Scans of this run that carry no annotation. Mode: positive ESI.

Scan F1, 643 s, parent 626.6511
623.032 (100), 624.032 (64), 541.011 (14), 625.037 (9), 622.028 (7), 542.006 (7), 540.005 (7), 559.016 (5), 478.997 (4), 190.902 (3), 394.975 (3), 456.991 (3), 291.939 (3), 415.981 (3)

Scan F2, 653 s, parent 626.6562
623.031 (100), 624.033 (64), 541.012 (14), 478.991 (8), 625.034 (8), 542.014 (6), 559.024 (6), 622.028 (5), 477.995 (5), 190.902 (4), 476.998 (4), 623.377 (3), 560.018 (3), 414.984 (3)

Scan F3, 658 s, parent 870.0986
190.902 (100), 475.292 (66), 203.053 (62), 707.459 (50), 87.044 (48), 591.366 (45), 417.250 (44), 284.815 (42), 649.412 (42), 765.492 (42), 533.333 (40), 101.073 (40), 206.142 (38), 823.535 (35)

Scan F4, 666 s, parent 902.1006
902.098 (100), 475.287 (6), 533.328 (6), 899.117 (5), 591.371 (5), 649.416 (5), 337.102 (4), 190.901 (4), 899.622 (4), 707.449 (3), 823.545 (3), 200.117 (3), 87.044 (2), 878.610 (2)

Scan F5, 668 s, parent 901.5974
901.596 (100), 533.333 (5), 707.462 (4), 475.284 (4), 337.105 (4), 899.612 (4), 87.046 (4), 649.404 (4), 200.123 (4), 765.498 (3), 157.122 (3), 878.592 (3), 591.380 (2), 823.526 (2)

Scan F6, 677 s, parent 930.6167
930.619 (100), 928.137 (6), 591.373 (4), 157.121 (4), 117.093 (3), 475.277 (3), 533.332 (3), 823.537 (3), 200.123 (3), 765.498 (3), 417.245 (3), 707.464 (3), 649.404 (3), 261.168 (3)

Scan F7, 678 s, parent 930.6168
930.618 (100), 200.122 (6), 928.646 (5), 475.291 (5), 823.542 (4), 707.456 (4), 591.369 (4), 928.143 (4), 533.329 (3), 190.900 (3), 87.045 (3), 115.073 (3), 229.146 (3), 417.249 (3)

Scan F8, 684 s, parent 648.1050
648.108 (100), 337.101 (24), 338.109 (6)

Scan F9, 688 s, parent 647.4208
647.422 (100), 337.103 (24), 621.427 (14), 117.093 (12), 409.268 (10), 389.254 (8), 632.086 (7), 632.419 (7), 284.815 (7)

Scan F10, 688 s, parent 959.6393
959.639 (100), 649.407 (7), 957.665 (7), 957.158 (7), 87.045 (6), 117.089 (5), 157.122 (5), 765.499 (5), 226.956 (4), 823.548 (4), 881.572 (4), 190.902 (4), 707.443 (4), 475.290 (4)

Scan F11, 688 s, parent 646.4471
337.105 (100), 438.284 (54), 447.299 (44), 505.335 (43), 380.243 (40), 632.415 (37), 186.120 (36), 533.331 (35)

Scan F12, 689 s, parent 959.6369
959.636 (100), 591.366 (6), 708.458 (6), 475.291 (6), 707.446 (6), 957.663 (5), 881.572 (5), 957.161 (5), 765.500 (5), 649.414 (4), 533.333 (4), 417.242 (4), 939.625 (4), 87.044 (4)

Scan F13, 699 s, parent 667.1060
667.103 (100), 651.438 (13), 226.950 (10), 438.289 (7), 117.089 (6), 649.415 (6), 200.121 (6)

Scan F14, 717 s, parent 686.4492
686.449 (100), 670.785 (9), 481.305 (6), 671.121 (5), 649.421 (4), 417.246 (4), 475.292 (3), 394.245 (3), 423.259 (3), 683.424 (3), 683.963 (3), 559.514 (3), 533.333 (3), 539.351 (3)

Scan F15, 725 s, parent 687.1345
687.134 (100), 685.442 (28), 467.309 (5), 438.281 (4), 380.234 (4), 684.442 (4)

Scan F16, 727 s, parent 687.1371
687.134 (100), 685.440 (35), 505.327 (4)

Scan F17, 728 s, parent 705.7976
705.799 (100), 158.964 (9), 690.143 (7), 203.052 (6), 690.796 (6), 365.139 (6), 417.243 (6), 423.264 (6), 568.367 (5), 686.806 (5), 533.347 (5)

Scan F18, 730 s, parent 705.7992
705.801 (100), 203.053 (9), 365.133 (8), 690.782 (6), 690.136 (6), 481.804 (5), 475.283 (4), 452.281 (4), 423.266 (4), 690.452 (4), 533.340 (3)

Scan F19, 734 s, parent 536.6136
536.613 (100), 282.279 (18), 203.051 (9), 299.310 (5), 281.297 (5), 381.802 (3), 426.798 (3)

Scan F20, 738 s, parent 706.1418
706.144 (100), 337.103 (9), 481.306 (6), 690.129 (6), 533.333 (6), 690.801 (5), 475.283 (5)

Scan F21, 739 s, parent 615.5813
615.579 (100), 132.988 (5), 337.093 (5)

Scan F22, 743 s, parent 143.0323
121.966 (100), 62.930 (37), 131.962 (21), 122.970 (4)

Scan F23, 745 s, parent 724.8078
724.809 (100), 685.445 (21), 706.488 (9), 686.440 (6), 481.312 (6), 135.000 (6)

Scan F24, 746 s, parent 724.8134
724.814 (100), 686.444 (9), 709.812 (9), 709.474 (9), 710.142 (8), 685.440 (7), 423.774 (7), 706.477 (7), 286.987 (6), 481.309 (6), 452.283 (6)

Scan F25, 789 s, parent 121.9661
83.061 (100), 121.966 (60), 62.929 (42), 107.059 (33), 64.928 (29), 105.043 (29), 106.065 (25)

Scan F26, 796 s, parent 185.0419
116.972 (100), 118.967 (30), 117.980 (27), 113.963 (24), 97.969 (22), 126.968 (19), 131.975 (15), 118.943 (11), 136.953 (8), 119.974 (7), 115.980 (5), 128.962 (5), 57.938 (5), 90.949 (5)

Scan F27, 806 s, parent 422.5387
149.011 (100), 131.002 (72), 167.022 (33), 393.968 (14), 415.979 (11), 164.982 (11), 292.913 (9), 278.924 (9), 98.977 (8), 297.989 (8)

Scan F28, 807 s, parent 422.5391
149.012 (100), 131.000 (71), 167.021 (35), 393.970 (29), 112.990 (23), 98.975 (12), 134.995 (12), 276.990 (12), 278.935 (10), 329.003 (10), 246.921 (9), 185.039 (9), 164.983 (9), 206.900 (9)

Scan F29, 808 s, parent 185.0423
97.969 (100), 113.963 (80), 116.971 (50), 131.975 (49), 118.943 (43), 136.953 (39), 126.968 (20), 90.948 (18), 115.980 (16), 164.984 (15), 118.969 (14), 92.900 (14), 114.970 (12), 114.055 (11)

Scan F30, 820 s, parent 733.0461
644.014 (100), 622.034 (95), 623.035 (29), 377.016 (27), 167.024 (23), 149.014 (20), 115.040 (17), 130.999 (14)

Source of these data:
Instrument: maXis
Sample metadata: method: C18 RP-UHPLC, positive mode, maXis Impact; run type: blank
Study: GFOP - Food - Plate3 fermentedLQ
